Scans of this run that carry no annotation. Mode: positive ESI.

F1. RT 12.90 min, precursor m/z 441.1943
- Dominant [> 20 %]: 123.0372 177.0821 179.0616 181.0773 193.0763 197.0715 209.0712 237.1002 255.1108 267.1104

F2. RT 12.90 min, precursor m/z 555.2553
- Dominant [> 20 %]: 123.0372 181.0773 193.0771 195.0924 209.0715 237.1008 255.1120 295.1408 552.6143 553.2720

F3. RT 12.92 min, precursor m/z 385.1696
- Dominant [> 20 %]: 121.0582 123.0370 138.0599 181.0776 183.0550 197.0718 237.1021 255.1113
- Intermediate [5–20 %]: 137.0532 311.1345

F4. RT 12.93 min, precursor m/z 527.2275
- Dominant [> 20 %]: 123.0371 181.0770 195.0926 197.0719 209.0699 223.0853 237.1020 267.1098 525.2424 525.2830

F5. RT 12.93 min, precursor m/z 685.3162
- Dominant [> 20 %]: 123.0373 137.0519 181.0773 195.0928 197.0724 209.0714 237.1008 255.1116 329.1444 381.1746

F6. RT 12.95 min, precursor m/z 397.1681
- Dominant [> 20 %]: 123.0374 181.0779 183.0547 193.0797 207.0905 209.0711 223.0850 237.1011 267.1111 395.1864

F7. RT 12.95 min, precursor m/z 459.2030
- Dominant [> 20 %]: 123.0365 137.0522 181.0760 183.0575 197.0724 211.0869 237.0997 255.1115 269.1246 329.1438

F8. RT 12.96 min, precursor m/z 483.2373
- Dominant [> 20 %]: 123.0367 181.0764 193.0744 195.0911 209.0707 235.1226 237.1009 295.1383 481.2225 483.2367

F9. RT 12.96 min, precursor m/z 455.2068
- Dominant [> 20 %]: 123.0371 181.0766 193.0765 195.0922 197.0707 209.0713 223.0867 237.1000 267.1098 455.2091

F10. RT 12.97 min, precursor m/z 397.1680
- Dominant [> 20 %]: 123.0374 163.0665 181.0754 193.0759 209.0694 223.0875 237.1002 251.0818 267.1107 395.1831

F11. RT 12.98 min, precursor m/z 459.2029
- Dominant [> 20 %]: 123.0369 137.0534 181.0768 183.0558 193.0750 195.0913 197.0725 237.1001 255.1116 269.1254

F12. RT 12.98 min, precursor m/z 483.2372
- Dominant [> 20 %]: 123.0372 181.0767 195.0930 209.0704 223.0860 237.0997 277.1316 295.1422 481.2544 483.2432

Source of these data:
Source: Homo sapiens
Acquired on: maXis
Preparation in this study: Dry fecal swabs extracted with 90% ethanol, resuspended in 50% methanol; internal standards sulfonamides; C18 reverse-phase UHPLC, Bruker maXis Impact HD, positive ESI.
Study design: Untargeted LC-MS/MS of human fecal swab extracts to test swab collection and wash extraction for a feeding study. Samples are fecal swabs, run with extraction blanks and standard mixes.
Method: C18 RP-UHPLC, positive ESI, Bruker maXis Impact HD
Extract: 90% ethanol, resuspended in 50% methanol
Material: feces (swab extract)
Dataset: feeding study
MassIVE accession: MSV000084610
